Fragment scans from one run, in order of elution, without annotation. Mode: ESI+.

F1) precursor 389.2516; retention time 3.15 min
167.068 22
282.089 16
303.140 16
306.085 19
319.088 16
337.108 27
369.126 29
373.181 23
387.256 19
389.251 999

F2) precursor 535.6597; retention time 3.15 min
80.050 224
89.056 999
133.083 592
144.074 339
177.110 772
188.101 310
199.127 588
243.158 242
533.265 364
533.308 267

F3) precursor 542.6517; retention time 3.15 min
89.054 220
124.078 425
144.074 199
166.089 247
177.110 262
233.078 384
249.113 238
335.185 282
337.105 999
540.618 229

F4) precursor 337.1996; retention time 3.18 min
80.019 19
99.042 18
173.064 21
239.128 20
289.101 27
319.190 19
321.173 25
335.179 220
335.227 40
337.198 999

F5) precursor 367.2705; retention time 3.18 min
95.042 78
117.089 249
133.100 95
175.131 94
225.114 109
267.157 169
349.198 117
365.135 999
365.195 649
365.225 260

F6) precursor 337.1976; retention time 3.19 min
149.059 28
203.101 39
233.113 36
244.100 26
258.099 21
275.195 22
319.223 21
335.182 149
335.229 22
337.199 999

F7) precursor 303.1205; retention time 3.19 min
137.059 138
185.089 72
187.046 72
188.048 63
203.069 103
210.085 66
275.044 68
286.183 59
301.150 81
303.120 999

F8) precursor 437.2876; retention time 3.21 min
133.081 46
165.086 48
209.078 48
267.065 41
279.163 48
314.127 60
377.238 62
417.249 75
435.236 784
437.287 999

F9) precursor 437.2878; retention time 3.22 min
195.099 71
263.095 40
265.138 45
284.027 42
350.665 36
351.092 32
399.146 36
418.260 31
435.237 534
437.288 999

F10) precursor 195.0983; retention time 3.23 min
85.061 75
105.030 64
106.032 58
122.061 89
135.046 92
136.918 72
138.038 83
184.941 119
192.073 67
195.100 999

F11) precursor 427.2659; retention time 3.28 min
123.078 163
183.096 145
281.188 142
351.222 226
394.118 125
410.142 148
425.184 177
425.214 590
425.254 305
427.264 999

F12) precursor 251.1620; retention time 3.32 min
105.025 33
123.038 36
177.067 24
186.038 24
188.197 25
197.010 27
215.026 23
238.104 31
244.112 25
251.163 999

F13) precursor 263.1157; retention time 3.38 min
163.077 25
261.110 999
263.115 270

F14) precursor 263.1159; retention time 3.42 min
261.109 999
263.115 251

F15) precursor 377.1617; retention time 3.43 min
197.082 64
206.086 28
258.101 999
259.103 52
295.086 31

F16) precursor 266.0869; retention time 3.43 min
109.091 108
163.073 348
194.977 131
196.962 120
207.034 166
212.986 260
235.004 137
241.015 126
249.145 131
253.016 999

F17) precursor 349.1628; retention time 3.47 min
137.019 59
149.056 76
149.098 74
153.089 57
155.076 48
167.101 74
181.050 49
347.147 605
347.181 110
349.164 999

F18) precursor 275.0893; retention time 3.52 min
85.063 61
169.062 70
171.043 87
176.056 65
200.147 76
201.161 74
203.141 97
207.072 87
211.177 85
275.088 999

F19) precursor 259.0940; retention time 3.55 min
137.055 9
259.094 999

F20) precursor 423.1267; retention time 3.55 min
139.108 300
149.058 241
265.256 150
285.020 999
286.013 140
287.023 230
421.194 191
421.223 437
421.255 450
423.125 264

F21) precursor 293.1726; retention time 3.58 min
93.063 126
95.082 154
123.040 611
123.073 108
177.089 362
183.097 207
235.130 428
236.129 128
275.208 108
293.172 999

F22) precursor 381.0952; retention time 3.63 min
165.083 40
209.123 45
217.190 63
221.087 45
233.078 392
261.112 66
337.078 47
379.210 138
379.231 128
381.094 999

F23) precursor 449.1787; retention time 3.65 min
89.057 102
149.022 207
149.058 610
150.061 109
193.085 125
237.075 39
341.100 46
447.231 35
447.268 41
449.178 999

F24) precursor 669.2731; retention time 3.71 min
287.164 51
337.110 161
338.108 70
353.098 543
354.107 69
549.229 196
609.248 248
610.245 95
667.350 80
669.272 999

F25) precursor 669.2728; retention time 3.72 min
227.142 31
337.105 134
353.100 183
354.104 25
489.213 28
549.238 47
609.254 183
610.253 55
667.409 28
669.273 999

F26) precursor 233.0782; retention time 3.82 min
105.034 31
131.964 9
137.092 10
191.133 14
202.101 10
208.076 12
210.121 15
217.075 10
224.096 11
233.079 999

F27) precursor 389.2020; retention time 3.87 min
182.032 234
191.035 113
210.066 489
238.098 272
247.093 82
266.125 999
303.115 104
329.153 137
333.106 121
387.225 84

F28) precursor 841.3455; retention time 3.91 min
145.096 30
273.160 33
601.262 37
721.301 66
781.322 230
782.342 104
837.417 31
837.507 40
839.490 39
841.348 999

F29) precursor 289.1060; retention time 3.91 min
141.021 141
141.124 92
183.047 95
187.144 89
192.104 101
204.051 108
243.115 114
248.117 114
267.108 98
289.104 999

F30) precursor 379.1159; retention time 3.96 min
207.081 19
249.041 18
251.151 19
267.055 31
301.146 18
320.154 18
351.145 18
377.171 28
377.238 84
379.115 999

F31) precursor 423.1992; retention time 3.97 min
105.034 32
212.151 29
244.152 30
246.154 29
265.253 29
326.270 52
365.137 44
421.251 118
421.294 56
423.198 999

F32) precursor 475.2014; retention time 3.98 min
117.092 145
149.023 307
149.059 760
163.074 999
193.082 235
295.115 168
415.190 243
473.254 260
473.313 295
475.206 993

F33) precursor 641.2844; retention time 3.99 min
227.125 243
263.087 128
337.105 159
402.234 121
453.182 514
454.183 128
638.358 119
639.322 287
639.367 219
641.286 999

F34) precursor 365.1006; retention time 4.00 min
152.991 39
153.096 46
162.977 23
180.988 151
198.999 36
237.050 61
243.098 20
255.067 42
363.216 50
365.102 999

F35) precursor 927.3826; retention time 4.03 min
268.264 22
371.322 15
425.229 21
567.268 14
627.277 19
807.333 48
867.364 165
868.367 53
869.373 22
927.382 999

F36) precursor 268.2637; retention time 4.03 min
109.063 16
169.048 14
182.988 15
207.208 15
211.138 17
211.201 37
221.195 15
230.126 15
246.124 14
268.264 999

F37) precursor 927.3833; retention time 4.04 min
305.187 10
627.274 14
747.331 25
807.339 67
808.346 15
867.363 138
868.364 57
869.365 19
923.416 12
927.383 999

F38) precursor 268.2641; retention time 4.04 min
95.079 34
125.096 104
126.102 34
149.056 42
149.130 52
153.021 39
181.161 37
193.071 40
245.047 45
268.265 999

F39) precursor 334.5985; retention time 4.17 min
105.030 225
149.057 999
150.062 350
151.063 37
160.990 35
179.001 28
197.012 55
215.023 43
267.053 73
285.069 36

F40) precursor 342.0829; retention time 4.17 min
105.030 959
149.057 980
150.059 166
163.074 141
239.000 143
265.013 195
283.026 999
284.027 81
340.112 92
342.084 119

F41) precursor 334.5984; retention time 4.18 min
105.030 236
106.034 40
149.058 999
150.061 380
151.062 28
179.003 44
197.011 72
215.021 68
267.052 61
285.063 59

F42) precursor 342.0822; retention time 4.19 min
105.030 824
149.057 999
150.059 99
163.074 128
238.999 177
265.017 169
283.026 913
284.027 155
340.114 98
342.083 190

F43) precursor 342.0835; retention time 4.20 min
105.030 830
149.058 999
163.074 288
212.985 86
239.000 194
265.015 168
281.031 132
283.026 829
285.030 89
342.080 205

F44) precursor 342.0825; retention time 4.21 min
105.030 796
106.032 89
149.057 999
163.076 244
238.996 185
265.018 241
283.025 919
284.029 132
340.114 151
342.081 266

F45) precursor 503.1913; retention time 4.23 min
105.029 58
149.058 999
150.061 92
193.085 180
293.106 64
334.098 79
337.129 121
338.129 41
348.113 34
501.334 26

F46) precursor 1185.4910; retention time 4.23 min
345.206 12
945.416 11
1005.446 17
1065.438 20
1066.456 26
1125.474 53
1126.471 34
1127.478 19
1182.559 13
1185.491 999

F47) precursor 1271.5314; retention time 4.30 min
830.363 9
1031.433 13
1031.455 13
1151.489 33
1152.487 13
1211.521 28
1212.510 39
1213.523 25
1269.517 12
1271.529 999

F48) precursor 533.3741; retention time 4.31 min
102.062 25
254.147 21
334.233 18
336.185 18
337.104 21
355.183 18
530.350 21
531.325 42
531.365 165
533.371 999

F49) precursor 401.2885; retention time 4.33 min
149.056 9
219.077 8
233.075 11
248.107 10
267.215 9
271.159 8
282.271 11
345.152 30
399.305 14
401.287 999

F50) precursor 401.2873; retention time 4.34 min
115.954 6
163.073 7
271.077 9
282.275 6
289.078 6
345.151 14
345.237 8
399.267 7
399.308 10
401.288 999

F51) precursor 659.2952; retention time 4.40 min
289.119 25
337.106 205
338.108 36
345.180 999
346.186 131
347.189 22
657.383 23

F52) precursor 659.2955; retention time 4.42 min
89.055 23
144.074 23
177.102 22
229.219 22
337.108 276
338.107 62
345.181 999
346.185 220
347.185 28
657.409 27

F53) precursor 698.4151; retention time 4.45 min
89.056 117
177.110 81
247.206 69
277.219 136
347.158 83
381.163 68
637.371 76
695.939 144
696.432 121
698.419 999

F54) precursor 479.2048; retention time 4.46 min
94.070 23
163.074 26
279.237 24
339.196 25
433.261 23
441.281 25
476.309 44
477.280 72
477.316 39
479.205 999

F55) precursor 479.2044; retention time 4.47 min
89.055 41
97.098 42
203.153 41
343.136 37
346.217 46
362.132 52
365.138 38
461.314 36
477.308 97
479.204 999

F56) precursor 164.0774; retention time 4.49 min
105.030 999
106.033 115
164.076 360

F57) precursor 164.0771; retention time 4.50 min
91.054 22
105.030 999
106.035 83
164.077 448

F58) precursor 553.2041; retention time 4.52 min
89.057 35
149.058 395
150.060 34
177.112 35
193.084 139
333.094 61
551.320 180
551.566 59
551.654 54
553.203 999

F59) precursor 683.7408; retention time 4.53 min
89.057 90
133.083 160
166.089 116
337.106 134
338.109 140
365.137 141
366.137 157
681.739 225
682.079 275
683.734 999

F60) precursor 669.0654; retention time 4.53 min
89.055 95
133.083 154
144.077 87
177.111 99
188.103 65
291.230 63
666.720 91
667.067 178
667.406 195
669.058 999

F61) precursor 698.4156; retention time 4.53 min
89.055 59
133.085 125
177.110 59
188.103 55
291.230 48
495.256 68
696.062 67
696.417 162
696.756 190
698.411 999

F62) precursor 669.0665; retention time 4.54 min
89.056 135
133.084 180
144.075 72
177.112 200
188.101 78
210.112 98
666.718 106
667.070 242
667.403 236
669.059 999

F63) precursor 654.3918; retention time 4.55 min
89.056 168
133.084 250
177.110 186
188.103 96
199.126 120
365.136 104
652.041 126
652.389 367
652.733 147
654.384 999

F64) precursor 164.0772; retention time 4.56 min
105.030 999
106.034 101
164.077 361

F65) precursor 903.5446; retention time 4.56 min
89.056 28
133.084 84
177.111 36
221.138 25
291.233 35
871.042 18
900.530 41
901.057 227
901.562 247
903.539 999

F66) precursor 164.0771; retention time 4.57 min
105.030 999
106.033 97
164.077 387

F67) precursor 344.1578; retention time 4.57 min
105.030 125
163.074 999
164.077 108

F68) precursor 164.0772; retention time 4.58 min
105.030 999
106.034 114
164.077 339

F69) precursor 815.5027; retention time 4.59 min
89.056 345
133.083 638
177.110 571
221.137 317
247.205 216
265.164 190
291.231 326
812.476 306
813.006 982
813.509 999

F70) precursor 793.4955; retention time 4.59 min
89.056 573
133.084 999
177.111 756
199.125 262
221.139 442
265.165 286
291.233 438
790.466 296
790.991 682
791.497 675

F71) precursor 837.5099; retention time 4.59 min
89.056 37
133.084 96
177.111 82
221.140 39
265.166 32
291.232 46
834.492 67
835.020 158
835.522 161
837.499 999

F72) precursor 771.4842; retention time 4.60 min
89.055 542
133.083 988
177.111 840
221.139 515
243.151 324
247.205 316
291.232 458
768.451 487
768.977 999
769.482 672

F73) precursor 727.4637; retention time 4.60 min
89.056 634
133.083 999
177.111 806
199.125 305
221.138 549
243.152 336
265.166 296
291.231 507
724.953 495
725.455 332

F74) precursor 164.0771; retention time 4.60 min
105.030 999
106.033 114
164.077 357

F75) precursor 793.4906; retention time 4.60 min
89.055 410
133.083 831
177.111 693
221.138 414
247.206 254
265.163 289
291.231 661
790.466 467
790.989 999
791.497 920

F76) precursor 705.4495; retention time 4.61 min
89.056 40
133.083 77
177.111 65
221.139 47
265.164 31
291.232 36
365.137 999
366.140 197
702.939 43
703.443 34

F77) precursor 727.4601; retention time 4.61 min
89.056 500
133.084 958
177.111 999
199.125 379
221.138 599
243.151 392
291.233 515
724.426 441
724.951 858
725.454 592

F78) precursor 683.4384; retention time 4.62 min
89.056 580
133.083 999
177.111 866
199.124 394
221.138 663
243.153 358
247.206 336
291.233 506
680.924 386
681.429 369

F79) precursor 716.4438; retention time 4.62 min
89.056 650
133.084 999
166.089 361
177.111 684
188.102 443
210.116 395
232.129 364
247.206 377
291.233 480
716.443 452

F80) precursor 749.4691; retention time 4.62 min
89.056 647
133.083 999
177.111 800
199.126 336
221.138 418
265.165 335
291.232 559
746.440 525
746.965 926
747.467 814

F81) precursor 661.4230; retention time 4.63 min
89.056 542
133.083 999
155.097 326
177.111 831
199.125 433
221.138 628
265.164 308
291.232 419
658.911 460
659.417 349

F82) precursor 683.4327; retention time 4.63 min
89.056 555
133.084 999
177.111 732
199.124 288
221.138 551
243.152 297
291.232 423
680.400 389
680.922 622
681.429 486

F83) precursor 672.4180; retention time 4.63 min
89.056 709
133.084 999
166.088 451
177.111 638
188.103 375
210.116 379
232.129 403
254.142 340
291.233 519
672.417 355

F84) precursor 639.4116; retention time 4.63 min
89.056 567
133.084 999
155.097 304
177.111 728
221.138 487
243.152 326
247.205 224
291.231 349
636.375 225
636.887 297

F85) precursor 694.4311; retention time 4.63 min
89.055 644
133.084 999
144.074 324
166.089 303
177.111 529
188.102 417
291.233 469
451.231 349
691.396 320
694.431 500

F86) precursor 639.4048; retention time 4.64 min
89.056 556
133.084 999
155.098 384
177.111 984
199.124 517
221.138 724
291.232 457
636.375 395
636.900 678
637.404 490

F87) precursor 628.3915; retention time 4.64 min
89.056 689
133.084 999
144.075 393
166.088 542
177.111 551
188.102 527
232.130 434
247.206 399
254.143 393
291.232 606

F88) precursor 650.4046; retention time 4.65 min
89.055 467
133.083 999
144.075 353
166.089 475
177.111 520
188.103 418
210.115 412
254.143 425
291.233 406
407.205 316

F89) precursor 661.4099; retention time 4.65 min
89.056 443
133.084 999
177.110 756
199.124 354
221.137 446
243.151 278
291.231 456
658.386 396
658.914 599
659.418 526

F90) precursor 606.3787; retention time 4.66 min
89.056 730
133.083 999
144.075 303
166.089 511
177.111 527
188.102 351
210.116 342
247.206 413
291.232 526
451.230 370

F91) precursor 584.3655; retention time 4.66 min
89.056 682
133.084 999
166.088 545
177.110 678
188.102 505
210.117 444
232.130 396
247.204 428
291.232 461
451.228 354

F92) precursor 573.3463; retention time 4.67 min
89.056 85
133.084 115
155.097 40
177.111 117
221.139 57
291.232 45
570.333 54
570.861 55
571.365 46
573.343 999

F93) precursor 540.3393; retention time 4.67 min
85.097 443
89.055 955
133.082 999
144.076 435
166.088 451
177.112 521
188.102 579
247.205 440
291.232 580
451.230 439

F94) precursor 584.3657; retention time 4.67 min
85.097 395
89.056 845
133.083 999
166.088 436
177.111 606
188.102 346
232.129 391
254.143 451
291.233 577
581.334 439

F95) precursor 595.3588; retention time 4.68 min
89.056 50
133.083 83
177.111 65
199.124 34
221.137 36
291.232 31
592.348 48
592.876 59
593.369 34
595.356 999

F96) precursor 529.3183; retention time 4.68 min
89.056 91
121.061 43
133.083 129
165.089 43
177.112 95
221.137 52
291.234 40
526.310 64
526.817 44
529.317 999

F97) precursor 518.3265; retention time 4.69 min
85.097 697
89.056 999
133.083 961
165.088 545
166.089 802
177.110 579
188.103 480
232.128 472
291.232 625
451.227 612

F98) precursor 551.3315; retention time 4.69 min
89.056 69
133.084 92
155.097 39
177.111 69
199.124 37
291.229 31
473.345 37
548.320 39
548.825 31
551.329 999

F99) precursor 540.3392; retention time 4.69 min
85.098 422
89.056 925
133.082 999
166.088 899
177.110 455
188.103 604
210.115 619
291.234 412
407.205 521
451.229 574

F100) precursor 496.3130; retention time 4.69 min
85.097 754
89.056 954
127.145 368
133.085 999
144.073 340
165.090 365
177.110 630
247.203 360
291.231 450
451.228 456

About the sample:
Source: Homo sapiens
MS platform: maXis
This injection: clinical group: healthy; material: skin
Project: DrugMetabolism
